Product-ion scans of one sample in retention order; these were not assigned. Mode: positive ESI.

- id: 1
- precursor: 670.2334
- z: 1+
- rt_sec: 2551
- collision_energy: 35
Product m/z    Abundance (%)
=============================
616.2690       100
651.3503       50
652.3944       31
626.1631       27
538.3362       24
617.1671       24
536.0201       23
634.1010       18
289.2004       16
482.4400       15
288.1731       13
509.5683       12
604.1779       10
374.9984       10
527.8087       10
490.4883       9
308.9725       9
419.2123       9
//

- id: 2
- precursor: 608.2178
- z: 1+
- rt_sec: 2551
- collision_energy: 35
Product m/z    Abundance (%)
=============================
393.0536       100
205.0282       78
428.8094       65
289.1960       65
247.1612       51
410.2911       17
230.9863       16
374.7614       16
590.3765       15
392.3366       13
446.2198       12
181.1494       12
411.1436       11
188.9782       10
271.1152       10
375.3746       8
428.1647       7
536.8586       5
//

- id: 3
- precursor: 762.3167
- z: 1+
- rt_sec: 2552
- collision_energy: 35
Product m/z    Abundance (%)
=============================
564.0093       100
744.1282       73
600.4497       41
581.4412       31
480.2336       22
516.1534       21
378.1250       21
401.9932       18
582.1163       15
568.3846       14
599.8425       14
630.3210       14
546.3212       12
514.9372       11
629.0508       11
528.2621       11
695.4479       11
462.1729       10
//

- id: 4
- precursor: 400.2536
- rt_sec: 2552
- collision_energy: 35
Product m/z    Abundance (%)
=============================
355.2104       100
309.0037       29
147.0642       17
234.8659       12
190.9891       8
250.9449       4
//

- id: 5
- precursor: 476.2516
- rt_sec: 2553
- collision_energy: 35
Product m/z    Abundance (%)
=============================
422.9539       100
441.2103       7
459.2809       5
//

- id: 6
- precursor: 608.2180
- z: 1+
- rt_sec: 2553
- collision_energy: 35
Product m/z    Abundance (%)
=============================
393.0245       100
204.9682       94
428.7615       92
247.0685       80
289.1435       63
375.0331       39
410.8869       29
392.3937       26
181.1034       20
590.1589       16
271.1950       15
231.0304       14
446.0181       13
306.9833       12
223.0195       9
248.9460       7
572.3943       7
518.3065       7
//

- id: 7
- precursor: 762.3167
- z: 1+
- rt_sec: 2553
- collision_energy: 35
Product m/z    Abundance (%)
=============================
581.9913       100
744.3435       71
600.1765       64
564.0546       42
743.5803       36
528.3046       28
725.9145       22
593.2387       19
739.9249       16
682.1336       14
378.0159       14
546.3853       13
714.4285       13
516.1839       12
462.0277       12
700.4678       12
718.1537       11
586.1966       11
//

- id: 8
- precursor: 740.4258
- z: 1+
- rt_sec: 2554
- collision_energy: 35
Product m/z    Abundance (%)
=============================
561.1417       100
//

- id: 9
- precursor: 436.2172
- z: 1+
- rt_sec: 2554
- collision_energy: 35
Product m/z    Abundance (%)
=============================
419.2155       100
333.2768       54
204.1466       49
409.3381       42
420.3075       40
351.0214       38
292.2315       30
219.0746       22
302.3619       21
207.0040       15
313.2127       13
427.8240       12
349.3122       12
338.3104       11
350.0193       10
393.2563       10
265.0278       10
245.1791       10
//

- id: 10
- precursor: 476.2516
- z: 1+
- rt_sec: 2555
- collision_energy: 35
Product m/z    Abundance (%)
=============================
423.0511       100
440.8895       21
422.4391       17
440.1893       6
380.9946       4
//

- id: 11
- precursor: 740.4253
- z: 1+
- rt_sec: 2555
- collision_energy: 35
Product m/z    Abundance (%)
=============================
561.2910       100
560.6230       8
//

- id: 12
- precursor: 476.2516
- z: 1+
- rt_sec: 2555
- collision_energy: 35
Product m/z    Abundance (%)
=============================
424.0461       100
423.4076       28
441.8214       27
441.2036       8
382.0303       5
//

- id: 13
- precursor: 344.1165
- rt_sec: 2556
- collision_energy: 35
Product m/z    Abundance (%)
=============================
326.8666       100
223.1054       76
164.9781       34
326.0182       28
255.1038       8
162.9261       5
//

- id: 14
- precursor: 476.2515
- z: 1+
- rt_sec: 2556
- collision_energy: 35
Product m/z    Abundance (%)
=============================
423.9702       100
423.1341       41
441.7703       26
440.7802       12
//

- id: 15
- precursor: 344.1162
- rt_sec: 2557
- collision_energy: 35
Product m/z    Abundance (%)
=============================
326.7335       100
223.1704       84
165.0684       31
325.9817       17
255.1331       9
//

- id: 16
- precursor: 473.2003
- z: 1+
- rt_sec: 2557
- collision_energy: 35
Product m/z    Abundance (%)
=============================
455.1571       100
428.9873       41
367.1270       31
320.9625       24
415.2873       20
225.0036       19
456.0896       18
403.1416       16
413.2221       12
311.2340       11
410.3404       8
387.0152       8
427.4300       8
338.9630       8
290.9534       7
207.1819       7
419.1955       7
405.1975       7
//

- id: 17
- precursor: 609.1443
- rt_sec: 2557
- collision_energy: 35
Product m/z    Abundance (%)
=============================
271.0475       100
433.0406       6
//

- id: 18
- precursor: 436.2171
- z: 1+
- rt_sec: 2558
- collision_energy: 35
Product m/z    Abundance (%)
=============================
419.1576       100
351.0027       36
393.0139       29
341.1373       28
422.2573       27
249.0054       25
275.2206       23
209.1286       21
176.2183       16
259.1651       15
413.0444       14
420.3725       14
188.7749       13
315.1054       13
256.8503       9
379.7721       8
300.1710       8
301.2333       8
//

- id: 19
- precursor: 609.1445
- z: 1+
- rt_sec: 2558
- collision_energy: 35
Product m/z    Abundance (%)
=============================
271.0449       100
433.0398       6
//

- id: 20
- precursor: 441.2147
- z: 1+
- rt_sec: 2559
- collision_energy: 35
Product m/z    Abundance (%)
=============================
397.2868       100
289.0235       74
245.0101       14
423.1608       10
355.2599       10
193.0822       8
270.9902       8
424.2970       7
204.0428       5
227.1049       4
//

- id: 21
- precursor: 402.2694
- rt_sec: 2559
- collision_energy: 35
Product m/z    Abundance (%)
=============================
385.0911       100
//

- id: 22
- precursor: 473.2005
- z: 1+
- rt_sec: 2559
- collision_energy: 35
Product m/z    Abundance (%)
=============================
455.2169       100
429.1566       79
437.2436       28
456.0804       19
417.1368       13
225.0978       13
401.9168       11
311.0503       11
380.3754       10
323.3092       10
297.1902       9
413.1292       9
293.9640       9
403.4421       9
366.9869       9
285.0608       7
349.0530       7
267.0908       7
//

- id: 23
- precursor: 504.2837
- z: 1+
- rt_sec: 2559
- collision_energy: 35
Product m/z    Abundance (%)
=============================
422.9493       100
487.2770       16
381.0056       10
486.4234       7
469.1470       7
292.9910       6
395.1632       6
440.8045       5
//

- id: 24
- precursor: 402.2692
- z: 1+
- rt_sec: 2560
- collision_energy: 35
Product m/z    Abundance (%)
=============================
385.1350       100
//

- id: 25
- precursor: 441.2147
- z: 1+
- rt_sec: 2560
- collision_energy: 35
Product m/z    Abundance (%)
=============================
289.0895       100
397.2005       97
423.1442       34
245.0399       25
271.1366       12
226.9693       6
279.2020       6
193.1948       6
355.3103       5
295.3384       5
424.1096       5
204.2300       5
205.2019       4
376.0798       4
//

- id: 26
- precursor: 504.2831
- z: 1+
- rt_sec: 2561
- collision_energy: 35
Product m/z    Abundance (%)
=============================
422.9128       100
487.1716       12
380.9837       11
293.0969       6
395.0396       6
440.9962       4
249.0137       4
486.2559       4
146.9482       4
324.1991       4
469.0876       4
//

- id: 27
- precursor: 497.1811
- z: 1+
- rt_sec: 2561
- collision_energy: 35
Product m/z    Abundance (%)
=============================
479.2354       100
//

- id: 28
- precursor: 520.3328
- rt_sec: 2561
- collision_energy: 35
Product m/z    Abundance (%)
=============================
503.1760       100
429.1895       17
//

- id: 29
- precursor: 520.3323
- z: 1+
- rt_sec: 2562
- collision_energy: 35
Product m/z    Abundance (%)
=============================
503.1238       100
429.2368       14
//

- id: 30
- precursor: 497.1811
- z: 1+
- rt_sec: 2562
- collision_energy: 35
Product m/z    Abundance (%)
=============================
479.2258       100
//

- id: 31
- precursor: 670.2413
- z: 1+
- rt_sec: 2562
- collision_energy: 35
Product m/z    Abundance (%)
=============================
616.1874       100
652.3846       72
537.3895       28
542.2590       27
598.8911       26
615.5060       24
375.9489       23
651.6735       22
598.1579       20
494.2800       19
633.5362       19
471.1838       18
587.6022       17
508.2082       17
540.8004       16
577.6544       14
420.1890       12
395.4036       12
//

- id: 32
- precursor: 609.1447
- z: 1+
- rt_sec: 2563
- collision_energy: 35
Product m/z    Abundance (%)
=============================
272.0417       100
271.0569       92
434.0645       9
//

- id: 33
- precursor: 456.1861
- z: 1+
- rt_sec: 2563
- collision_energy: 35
Product m/z    Abundance (%)
=============================
294.1650       100
308.0518       75
204.1252       50
438.2047       37
336.2165       31
412.2057       26
324.1517       13
179.1652       10
228.1250       9
290.2898       8
149.1745       8
388.2105       8
420.1087       8
374.2806       6
276.2730       6
366.2862       6
315.1069       6
306.2072       6
//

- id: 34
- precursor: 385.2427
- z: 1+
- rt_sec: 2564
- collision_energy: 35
Product m/z    Abundance (%)
=============================
223.1649       100
146.9323       92
133.0088       92
176.9846       55
297.1469       37
341.1493       34
264.8970       21
366.8182       19
221.0583       18
205.1808       18
309.0280       8
253.1642       7
234.2852       7
278.9794       6
191.1481       5
277.0564       5
209.0757       5
323.3624       4
//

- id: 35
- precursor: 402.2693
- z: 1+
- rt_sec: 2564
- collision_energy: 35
Product m/z    Abundance (%)
=============================
386.2436       100
385.1520       13
//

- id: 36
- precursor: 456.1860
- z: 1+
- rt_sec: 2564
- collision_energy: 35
Product m/z    Abundance (%)
=============================
294.2151       100
204.0211       66
308.2520       23
437.9879       18
276.1206       17
439.5056       12
178.9396       11
324.0199       10
246.2720       7
395.3178       7
412.1074       5
295.0245       5
306.1549       5
420.2668       4
148.8909       4
//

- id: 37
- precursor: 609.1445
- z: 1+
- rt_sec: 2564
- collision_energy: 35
Product m/z    Abundance (%)
=============================
272.0573       100
271.0570       80
434.1616       10
//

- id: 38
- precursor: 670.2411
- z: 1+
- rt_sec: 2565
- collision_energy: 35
Product m/z    Abundance (%)
=============================
652.1072       100
616.1296       49
508.3065       32
538.1826       23
341.2117       15
638.3533       13
532.2229       12
422.2012       10
254.2193       10
229.1789       10
363.1907       9
572.6896       9
658.4217       8
440.1792       8
589.0095       8
477.2401       7
598.2846       7
227.2148       7
//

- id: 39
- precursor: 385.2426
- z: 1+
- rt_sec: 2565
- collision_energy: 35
Product m/z    Abundance (%)
=============================
147.0129       100
133.0675       70
223.1819       66
177.0673       57
297.0999       47
221.0188       31
341.2014       26
190.8934       20
265.0862       20
205.1015       20
278.9160       10
366.9919       9
309.0528       8
234.8489       7
253.1583       6
130.9431       4
//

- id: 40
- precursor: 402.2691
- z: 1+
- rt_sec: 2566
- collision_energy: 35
Product m/z    Abundance (%)
=============================
386.1690       100
385.2082       62
//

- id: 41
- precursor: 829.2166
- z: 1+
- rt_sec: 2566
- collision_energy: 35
Product m/z    Abundance (%)
=============================
301.0620       100
286.1730       8
//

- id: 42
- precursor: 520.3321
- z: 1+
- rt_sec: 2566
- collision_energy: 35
Product m/z    Abundance (%)
=============================
504.2075       100
503.4651       37
430.2476       13
429.3195       5
//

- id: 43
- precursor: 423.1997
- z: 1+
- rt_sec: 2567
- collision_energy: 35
Product m/z    Abundance (%)
=============================
405.0862       100
289.0360       19
292.8517       17
363.7520       16
321.0122       14
405.9381       12
378.1778       12
205.0556       11
146.9832       9
278.8747       7
132.9726       7
359.1963       6
243.2270       6
227.0777       5
369.1670       5
319.3709       5
368.3798       5
276.2075       4
//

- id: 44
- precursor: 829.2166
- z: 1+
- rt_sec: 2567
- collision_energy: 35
Product m/z    Abundance (%)
=============================
301.0806       100
286.0213       9
//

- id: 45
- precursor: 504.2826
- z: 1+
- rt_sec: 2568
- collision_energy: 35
Product m/z    Abundance (%)
=============================
453.0201       100
424.8994       5
410.9889       5
//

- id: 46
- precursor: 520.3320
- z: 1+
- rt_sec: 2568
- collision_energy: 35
Product m/z    Abundance (%)
=============================
504.0986       100
430.2792       12
//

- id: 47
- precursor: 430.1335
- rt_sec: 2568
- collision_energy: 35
Product m/z    Abundance (%)
=============================
385.0056       100
412.1328       26
177.2130       17
395.2487       16
297.0705       16
204.7930       13
132.9245       12
343.2081       12
348.6755       11
298.2939       11
287.1560       9
415.9549       8
309.1802       5
144.9459       5
273.1283       5
247.7523       5
411.2457       4
//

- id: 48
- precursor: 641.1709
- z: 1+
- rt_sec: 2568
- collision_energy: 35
Product m/z    Abundance (%)
=============================
317.1922       100
479.1976       57
623.2706       18
478.5724       17
622.3305       14
460.9164       10
383.2473       6
605.1122       5
//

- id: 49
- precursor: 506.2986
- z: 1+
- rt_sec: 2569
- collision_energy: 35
Product m/z    Abundance (%)
=============================
453.1132       100
452.4985       11
411.0151       6
//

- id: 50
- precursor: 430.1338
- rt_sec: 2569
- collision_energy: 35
Product m/z    Abundance (%)
=============================
385.2430       100
230.9156       11
342.2548       11
412.2610       10
408.0357       10
147.1380       9
413.3741       8
395.2232       8
248.9433       7
371.8371       7
354.2168       7
297.1769       6
415.0389       5
174.2211       5
399.8348       5
//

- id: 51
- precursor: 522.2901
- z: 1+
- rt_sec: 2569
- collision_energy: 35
Product m/z    Abundance (%)
=============================
505.2878       100
504.2997       60
431.3256       15
430.2343       6
//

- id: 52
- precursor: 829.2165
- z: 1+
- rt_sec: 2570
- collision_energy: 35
Product m/z    Abundance (%)
=============================
301.0945       100
302.1115       58
286.0431       9
287.1196       5
//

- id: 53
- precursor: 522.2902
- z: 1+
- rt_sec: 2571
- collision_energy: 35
Product m/z    Abundance (%)
=============================
505.2430       100
504.3043       51
431.1816       16
430.0731       8
//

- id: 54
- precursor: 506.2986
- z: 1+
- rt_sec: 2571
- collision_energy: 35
Product m/z    Abundance (%)
=============================
454.0016       100
411.9369       6
//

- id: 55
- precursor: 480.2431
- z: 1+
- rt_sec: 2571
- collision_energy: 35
Product m/z    Abundance (%)
=============================
463.3800       100
462.4003       20
426.9599       9
420.3897       6
151.0570       4
//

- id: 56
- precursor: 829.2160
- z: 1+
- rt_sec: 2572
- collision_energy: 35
Product m/z    Abundance (%)
=============================
301.0587       100
302.1298       62
286.0567       9
287.0772       6
//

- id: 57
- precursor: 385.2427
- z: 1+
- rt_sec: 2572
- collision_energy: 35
Product m/z    Abundance (%)
=============================
133.0304       100
147.9734       72
146.9750       64
177.0414       52
134.0483       49
298.2267       39
178.0010       38
266.0999       36
342.2711       34
297.1597       26
221.9693       24
221.0566       23
367.9956       19
254.0928       19
191.0063       17
235.2292       13
310.0035       13
209.9140       10
//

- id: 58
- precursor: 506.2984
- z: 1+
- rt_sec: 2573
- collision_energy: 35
Product m/z    Abundance (%)
=============================
454.0348       100
412.1140       5
//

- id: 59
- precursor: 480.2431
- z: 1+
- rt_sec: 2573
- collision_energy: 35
Product m/z    Abundance (%)
=============================
463.3752       100
461.9985       20
420.3587       16
444.4752       6
151.0646       6
426.9695       6
418.3448       5
305.2968       4
316.0701       4
434.0151       4
405.3796       4
//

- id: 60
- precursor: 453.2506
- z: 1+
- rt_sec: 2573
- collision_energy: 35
Product m/z    Abundance (%)
=============================
147.0517       100
191.0010       59
235.0862       29
435.2727       29
279.0619       22
411.0127       18
277.1401       10
443.9055       9
367.1131       8
409.1612       8
417.1189       5
291.1182       5
445.3108       5
350.9607       4
//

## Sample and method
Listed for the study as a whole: Petroselinum crispum, blank sample
Instrument: LTQ-FT (Thermo Fisher Scientific)
Sample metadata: organism: Petroselinum crispum; tissue: shoot; cultivar: Paramount; treatment: greenhouse grown
Dataset: LC-MS analysis of parsley
